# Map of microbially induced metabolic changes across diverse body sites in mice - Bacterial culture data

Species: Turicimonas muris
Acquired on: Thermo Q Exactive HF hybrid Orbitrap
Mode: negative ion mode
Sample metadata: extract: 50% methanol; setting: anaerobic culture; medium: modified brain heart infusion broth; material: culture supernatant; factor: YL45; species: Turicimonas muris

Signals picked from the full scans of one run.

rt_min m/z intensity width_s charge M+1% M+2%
4.61 304.114 3.8e5 4 1 10 -
4.61 326.134 3.0e5 5 1 13 -
4.61 160.061 1.2e5 8 1 6 -
4.62 190.928 3.5e5 50 1 3 -
4.63 197.807 6.2e5 9 1 2 48
4.63 195.810 5.0e5 9 1 2 -
4.65 128.062 1.4e5 2 - - -
4.66 175.024 9.7e5 5 1 5 -
4.66 288.875 2.2e5 19 - - -
4.66 290.872 2.0e5 19 - - -
4.66 150.017 1.8e5 15 - - -
4.66 129.019 1.7e5 5 - - -
4.66 370.160 1.7e5 4 1 18 36
4.67 213.012 2.7e5 15 - - -
4.67 165.019 1.8e5 13 1 10 -
4.67 469.228 1.6e5 4 1 25 -
4.69 128.008 2.0e5 4 - - -
4.70 227.103 1.0e7 5 1 11 1
4.70 455.213 2.8e6 4 1 20 2
4.70 356.145 2.7e6 4 1 15 1
4.70 290.098 4.9e5 5 1 10 -
4.70 378.126 4.1e5 5 1 19 -
4.70 135.970 2.2e5 21 - - -
4.70 327.027 1.9e5 7 - - -
4.70 183.113 1.6e5 5 1 12 -
4.70 213.051 1.4e5 8 1 10 -
4.71 128.035 6.0e7 9 1 0 1
4.71 129.038 3.3e6 9 1 2 -
4.71 257.077 1.9e6 6 1 11 -
4.71 231.930 8.6e5 11 1 3 3
4.71 227.959 6.3e5 10 1 5 2
4.71 312.119 2.5e5 5 1 14 -
4.71 187.941 2.3e5 10 - - -
4.71 119.976 1.8e5 15 - - -
4.71 268.962 1.6e5 10 1 10 -
4.71 295.032 1.4e5 10 1 15 9
4.73 279.058 1.2e6 10 1 11 1
4.73 440.038 1.2e5 9 - - -
4.74 407.165 8.0e5 7 1 16 -
4.74 115.003 4.4e5 14 - - -
4.74 128.062 3.3e5 4 1 4 -
4.74 413.140 1.9e5 13 - - -
4.74 471.265 1.7e5 7 - - -
4.74 277.082 1.7e5 5 1 15 -
4.74 357.001 1.2e5 11 - - -
4.76 134.047 4.4e6 5 1 5 -
4.77 128.008 1.2e5 4 - - -
4.78 84.009 1.0e6 21 - - -
4.79 308.097 1.1e7 7 1 12 2
4.79 196.022 8.2e5 17 1 6 -
4.79 367.104 5.1e5 8 1 14 2
4.79 333.998 2.8e5 12 1 12 3
4.79 316.738 1.7e5 19 - - -
4.79 425.239 1.4e5 6 1 28 -
4.79 366.107 1.2e5 7 - - -
4.80 180.059 4.8e5 10 1 2 -
4.82 149.045 1.5e5 10 - - -
4.83 179.055 7.3e6 11 1 0 1
4.83 225.061 4.7e6 11 1 7 2
4.83 215.032 2.2e6 12 1 6 33
4.83 264.071 8.5e5 11 1 8 2
4.83 119.034 8.0e5 10 1 4 -
4.83 59.013 4.9e5 10 - - -
4.83 131.034 2.0e5 11 - - -
4.83 110.975 1.4e5 7 - - -
4.85 61.988 4.3e6 17 - - -
4.85 242.051 9.6e5 9 1 6 2
4.89 312.155 4.3e5 7 1 13 -
4.92 215.066 7.3e5 7 1 7 -
4.92 197.807 1.8e5 13 - - -
4.93 171.040 3.0e5 7 - - -
4.95 271.129 1.5e5 6 1 11 -
4.95 195.810 1.4e5 12 - - -
4.95 305.069 1.2e5 4 1 12 -
4.96 188.056 3.5e5 5 1 6 -
4.98 146.045 1.5e5 9 1 5 -
4.99 267.072 1.6e6 6 1 11 1
4.99 99.925 2.7e5 24 - - -
5.00 312.155 4.3e5 5 1 14 -
5.02 257.077 4.1e5 6 1 10 -
5.06 290.113 3.1e5 4 1 14 -
5.06 298.139 2.4e5 6 1 12 -
5.09 200.067 1.6e5 6 - - -
5.15 275.102 1.9e6 4 1 15 1
5.15 190.017 1.3e5 5 1 6 -
5.16 455.165 4.1e5 3 1 20 -
5.17 494.260 1.3e6 5 1 25 2
5.17 260.022 1.5e5 4 - - -
5.19 59.013 8.2e5 4 1 1 -
5.19 269.086 6.9e5 10 1 9 2
5.19 146.923 1.7e5 14 - - -
5.20 179.055 1.2e7 8 1 0 1
5.20 225.061 7.4e6 8 1 8 2
5.20 259.074 5.5e6 4 1 11 4
5.20 89.024 4.5e6 14 1 3 -
5.20 101.024 1.4e6 10 1 4 -
5.20 113.024 1.4e6 9 1 5 1
5.20 119.034 1.3e6 8 1 4 1
5.20 439.137 1.2e6 4 1 15 4
5.20 71.014 1.1e6 9 1 3 -
5.20 143.034 1.0e6 9 1 5 1
5.20 180.059 7.0e5 8 1 3 2
5.20 131.034 3.6e5 8 1 4 -
5.20 87.008 2.6e5 11 - - -
5.20 134.864 2.3e5 24 - - -
5.20 257.113 2.1e5 4 1 13 -
5.20 85.029 1.7e5 5 - - -
5.20 134.865 1.6e5 23 - - -
5.20 519.156 1.3e5 3 1 23 11
5.21 215.032 2.8e6 10 1 6 32
5.21 161.045 1.6e6 9 1 6 1
5.21 132.867 3.8e5 26 - - -
5.21 224.802 3.2e5 34 - - -
5.21 149.045 2.4e5 8 1 4 -
5.21 327.062 2.2e5 4 1 10 -
5.21 128.959 2.0e5 31 - - -
5.23 264.071 7.7e5 15 1 9 2
5.25 330.103 8.4e5 84 1 10 -
5.25 367.104 1.5e5 10 1 13 -
5.27 146.923 1.9e5 20 - - -
5.28 242.077 5.4e5 9 1 9 1
5.28 298.139 2.7e5 5 1 12 -
5.28 157.871 2.3e5 12 - - -
5.28 231.097 1.8e5 6 1 9 -
5.30 157.871 3.8e5 14 - - -
5.31 115.920 1.2e5 11 - - -
5.35 157.011 1.2e5 36 - - -
5.37 192.928 1.9e5 30 - - -
5.38 178.880 7.7e5 6 1 1 43
5.39 112.051 1.6e5 5 1 4 -
5.42 214.082 3.6e5 5 1 8 -
5.42 184.072 1.5e5 6 1 6 -
5.43 395.192 7.4e5 5 1 19 1
5.43 379.134 3.7e5 6 1 15 2
5.44 199.072 9.5e6 6 1 9 1
5.44 314.113 8.7e5 4 1 18 -
5.44 399.150 8.4e5 4 1 17 1
5.44 224.802 3.1e5 4 - - -
5.44 284.087 2.0e5 6 1 12 -
5.44 262.067 1.3e5 5 1 7 -
5.45 267.059 5.2e5 6 1 9 1
5.45 201.051 3.6e5 6 1 7 -
5.47 178.815 1.9e5 5 - - -
5.47 278.997 1.4e5 4 1 8 104
5.47 176.816 1.4e5 8 - - -
5.47 270.750 1.1e5 6 - - -
5.49 80.916 3.5e5 6 - - -
5.49 78.919 3.2e5 6 - - -
5.49 201.821 2.6e5 6 - - -
5.50 199.823 1.8e5 7 - - -
5.51 243.061 5.1e5 6 1 10 1
5.52 351.092 2.5e5 6 1 15 -
5.52 277.154 1.8e5 3 1 14 -
5.55 256.093 2.9e5 5 1 9 -
5.55 87.023 1.3e5 3 - - -
5.57 243.170 1.5e6 4 1 12 1
5.57 267.071 8.0e5 17 - - -
5.57 298.139 1.8e5 4 1 13 -
5.57 86.993 1.5e5 3 - - -
5.58 214.082 3.5e5 5 1 8 -
5.58 184.072 1.5e5 5 1 6 -
5.60 302.098 1.7e5 5 1 11 -
5.60 212.980 1.6e5 13 - - -
5.60 342.238 1.6e5 6 1 13 -
5.61 87.008 2.1e7 16 1 0 1
5.61 197.006 1.7e6 15 1 6 1
5.61 88.012 6.9e5 16 1 1 -
5.61 157.871 4.6e5 47 - - -
5.61 91.003 4.2e5 136 - - -
5.61 372.114 4.0e5 16 1 11 7
5.61 167.020 2.0e5 4 1 5 -
5.61 274.948 1.8e5 15 1 9 76
5.62 370.160 5.7e5 3 1 16 -
5.62 157.871 3.0e5 29 - - -
5.63 126.935 1.9e5 5 - - -
5.63 128.932 1.4e5 5 - - -
5.65 284.124 2.1e5 5 1 11 -
5.68 263.139 1.8e5 4 1 14 -
5.68 87.024 1.2e5 5 - - -
5.72 155.873 1.3e6 39 1 1 3
5.72 154.996 8.7e5 34 1 4 -
5.72 181.071 2.1e5 16 - - -
5.72 159.869 1.8e5 37 - - -
5.72 269.087 1.1e5 10 1 10 -
5.74 144.967 1.3e5 27 - - -
5.80 229.155 5.6e6 5 1 12 -
5.80 297.142 2.1e5 5 1 12 -
5.80 409.217 1.9e5 5 1 19 -
5.80 339.152 1.6e5 5 1 15 -
5.80 314.171 1.4e5 4 1 15 -
5.80 459.317 1.3e5 3 1 22 -
5.82 356.181 2.0e5 5 1 16 -
5.82 342.165 1.6e5 5 1 16 -
5.83 291.097 5.8e5 4 1 12 -
5.83 416.129 2.8e5 5 1 14 -
5.86 370.160 4.2e5 5 1 15 -
5.86 150.041 3.9e5 5 1 5 -
5.87 328.150 7.7e5 5 1 15 1
5.87 270.108 1.2e5 4 1 11 -
5.89 241.093 1.2e5 5 1 8 -
5.94 232.938 2.7e5 36 1 4 -
5.94 612.286 1.6e5 4 1 27 -
5.97 249.135 6.0e5 5 1 11 -
6.00 441.197 2.4e5 4 1 21 -
6.00 134.865 1.3e5 35 - - -
6.02 326.207 2.2e5 7 1 15 -
6.03 443.176 1.6e5 5 1 20 -
6.04 277.154 2.5e5 7 1 14 -
6.04 425.275 1.9e5 4 1 21 -
6.05 146.938 9.7e5 26 1 2 -
6.05 132.867 3.1e5 35 - - -
6.07 134.864 1.9e5 34 - - -
6.08 453.197 1.4e6 4 1 21 2
6.08 475.179 1.9e5 4 1 21 -
6.10 227.139 1.1e6 4 1 11 -
6.11 356.145 2.0e5 4 1 16 -
6.14 503.285 1.2e5 6 1 28 -
6.15 190.928 1.5e6 45 1 3 1
6.15 168.066 6.1e5 18 1 8 -
6.15 102.948 1.9e5 28 - - -
6.19 215.139 4.8e5 5 1 10 -
6.21 185.056 1.7e5 5 1 8 -
6.22 282.083 3.2e5 5 1 12 -
6.22 261.126 3.0e5 4 1 11 5
6.22 185.045 2.9e5 6 1 7 -
6.22 328.150 1.9e5 4 1 13 -
6.23 358.179 2.1e5 23 1 16 -
6.23 157.011 1.2e5 33 - - -
6.27 113.007 1.3e5 3 - - -
6.28 258.914 3.0e5 32 1 4 -
6.28 263.139 1.3e5 5 1 15 -
6.28 290.970 1.2e5 19 - - -
6.33 180.878 4.2e5 40 - - -
6.35 112.963 1.9e5 6 - - -
6.36 326.902 3.3e5 27 - - -
6.36 354.007 2.1e5 6 1 12 42
6.37 233.103 1.3e6 6 1 12 1
6.37 113.007 1.9e5 3 - - -
6.38 462.876 1.4e5 22 1 10 -
6.39 520.908 9.0e5 11 1 8 3
6.39 536.882 5.5e5 18 1 10 7
6.39 489.270 1.6e5 6 1 26 -
6.40 112.985 3.0e7 24 1 0 1
6.40 248.959 5.9e6 21 1 4 -
6.40 316.946 4.3e6 18 1 5 2
6.40 180.972 3.6e6 23 - - -
6.40 384.933 2.2e6 14 1 6 2
6.40 452.921 1.5e6 12 1 8 2
6.40 113.988 6.4e5 25 - - -
6.40 588.895 5.7e5 10 - - -
6.40 394.889 5.0e5 23 1 7 6
6.40 604.869 3.7e5 14 1 10 7
6.40 656.882 2.3e5 9 1 12 5
6.41 332.920 1.0e6 23 1 5 2
6.41 400.907 7.9e5 21 1 7 9
6.41 468.894 7.4e5 20 1 8 7
6.41 672.856 2.1e5 12 - - -
6.45 113.008 1.4e5 3 - - -
6.46 178.880 9.2e5 40 - - -
6.46 264.933 8.7e5 23 - - -
6.46 247.808 5.1e5 27 - - -
6.46 249.807 2.2e5 26 - - -
6.46 484.868 1.8e5 22 - - -
6.46 112.963 1.7e5 3 1 3 -
6.47 416.881 1.7e5 23 1 8 15
6.47 552.856 1.4e5 21 1 11 18
6.50 112.963 1.7e5 3 - - -
6.50 113.008 1.4e5 2 - - -
6.52 229.082 3.0e5 5 1 9 -
6.53 113.007 1.6e5 6 - - -
6.53 297.069 1.2e5 6 1 13 -
6.57 196.946 2.2e5 25 - - -
6.57 398.090 1.7e5 32 - - -
6.58 128.959 1.4e6 31 1 2 7
6.58 91.003 4.7e5 74 - - -
6.58 225.060 2.9e5 7 1 7 -
6.58 157.871 2.7e5 12 - - -
6.58 348.894 1.6e5 23 1 7 -
6.59 213.123 1.6e5 6 1 9 -
6.59 113.008 1.4e5 2 - - -
6.59 112.963 1.3e5 7 - - -
6.61 112.963 1.4e5 3 - - -
6.61 113.007 1.2e5 4 - - -
6.63 155.873 7.3e5 14 - - -
6.63 157.871 3.0e5 3 - - -
6.63 157.870 2.1e5 3 - - -
6.64 238.930 6.2e5 2 - - -
6.64 306.918 3.9e5 2 - - -
6.64 240.928 1.9e5 2 - - -
6.64 261.123 1.5e5 4 1 13 -
6.64 322.891 1.4e5 2 - - -
6.64 374.905 1.4e5 2 - - -
6.64 224.802 1.4e5 10 - - -
6.64 254.904 1.3e5 2 - - -
6.64 308.915 1.2e5 2 - - -
6.65 180.899 2.4e5 19 - - -
6.65 118.930 2.2e5 17 - - -
6.66 193.815 3.5e5 5 - - -
6.66 207.836 2.6e5 8 - - -
6.66 205.839 2.6e5 8 - - -
6.68 212.838 3.9e5 9 - - -
6.68 224.818 1.7e5 8 - - -
6.68 400.690 1.4e5 8 - - -
6.68 384.716 1.3e5 10 - - -
6.69 92.928 1.6e7 11 - - -
6.69 94.925 1.1e7 11 - - -
6.69 197.807 7.0e6 6 1 2 46
6.69 195.810 5.6e6 6 1 2 -
6.69 150.886 1.4e6 10 - - -
6.69 268.800 1.4e6 10 - - -
6.69 108.901 1.1e6 10 - - -
6.69 270.797 8.8e5 10 - - -
6.69 266.803 8.5e5 10 - - -
6.69 210.841 8.3e5 10 - - -
6.69 110.899 7.2e5 10 - - -
6.69 201.801 6.9e5 6 - - -
6.69 284.773 6.1e5 9 - - -
6.69 208.844 6.0e5 10 - - -
6.69 282.776 4.2e5 8 - - -
6.69 326.758 3.5e5 10 - - -
6.69 342.732 2.4e5 8 - - -
6.69 166.860 2.2e5 8 - - -
6.69 226.815 2.2e5 8 - - -
6.69 324.761 1.9e5 9 - - -
6.69 344.729 1.9e5 8 - - -
6.69 340.735 1.3e5 8 - - -
6.69 402.687 1.2e5 10 - - -
6.70 96.922 1.8e6 12 - - -
6.70 152.883 1.4e6 10 - - -
6.70 154.880 5.0e5 9 - - -
6.70 134.864 3.8e5 9 - - -
6.70 328.755 3.0e5 9 - - -
6.70 215.032 2.2e5 14 - - -
6.70 168.857 2.1e5 8 - - -
6.70 386.713 1.4e5 8 - - -
6.71 160.841 1.5e7 8 - - -
6.71 162.838 1.4e7 9 1 2 32
6.71 158.846 1.0e6 8 - - -
6.71 132.867 6.1e5 9 - - -
6.71 166.832 4.7e5 8 - - -
6.71 286.770 3.8e5 9 - - -
6.71 161.842 3.4e5 8 - - -
6.71 320.074 3.0e5 14 1 11 -
6.71 272.794 2.7e5 10 - - -
6.71 134.865 2.6e5 9 - - -
6.71 136.862 1.8e5 9 - - -
6.73 92.911 1.2e5 9 - - -
6.75 164.071 1.4e6 7 1 9 -
6.75 232.058 2.3e5 6 1 11 -
6.76 229.118 1.3e5 4 1 9 -
6.77 269.080 5.1e5 5 1 12 28
6.77 233.103 4.9e5 6 1 12 -
6.79 201.124 5.3e5 6 1 7 -
6.81 278.828 2.4e5 14 - - -
6.82 257.077 7.3e5 5 1 10 4
6.82 218.873 2.1e5 15 - - -
6.82 220.870 2.1e5 15 - - -
6.82 276.831 1.7e5 14 - - -
6.82 160.915 1.6e5 12 - - -
6.83 102.956 4.6e6 18 - - -
6.83 104.953 1.6e6 18 1 1 -
6.83 126.880 1.6e5 9 - - -
6.83 172.867 1.2e5 15 - - -
6.84 130.087 2.1e6 11 1 6 -
6.84 255.959 1.4e5 3 - - -
6.85 228.902 3.2e5 9 - - -
6.85 286.860 2.1e5 9 - - -
6.85 288.857 2.0e5 8 - - -
6.86 383.228 7.8e5 5 1 16 -
6.87 198.074 5.2e5 10 - - -
6.87 230.899 2.1e5 9 - - -
6.87 225.061 1.2e5 12 - - -
6.88 296.889 2.9e5 8 - - -
6.88 298.886 1.8e5 8 - - -
6.89 238.931 6.5e5 10 1 3 31
6.89 168.066 3.6e5 21 1 8 -
6.89 170.943 3.6e5 11 1 2 31
6.89 322.891 1.3e5 8 - - -
6.90 306.918 4.5e5 9 1 4 31
6.92 374.905 1.8e5 8 1 6 33
6.94 528.280 3.8e5 9 1 29 -
6.95 112.985 1.9e7 28 1 2 1
6.95 276.016 1.6e5 10 1 8 5
6.97 248.959 2.2e6 17 - - -
6.97 201.124 4.9e5 36 1 9 -
6.98 180.972 1.7e6 19 1 3 1
6.98 264.933 3.3e5 19 1 4 7
6.99 316.946 1.3e6 15 1 5 2
6.99 384.934 5.1e5 14 1 8 3
6.99 332.920 3.3e5 17 1 6 7
6.99 452.921 2.7e5 11 1 8 3
6.99 400.907 2.2e5 12 - - -
6.99 191.994 1.5e5 5 - - -
6.99 326.902 1.5e5 24 1 5 -
6.99 468.894 1.4e5 11 1 8 9
6.99 520.908 1.3e5 11 1 9 -
7.00 124.007 4.9e5 5 1 2 3
7.01 112.963 1.2e5 10 - - -
7.02 203.082 1.0e6 5 1 11 -
7.02 339.056 7.5e5 4 1 13 1
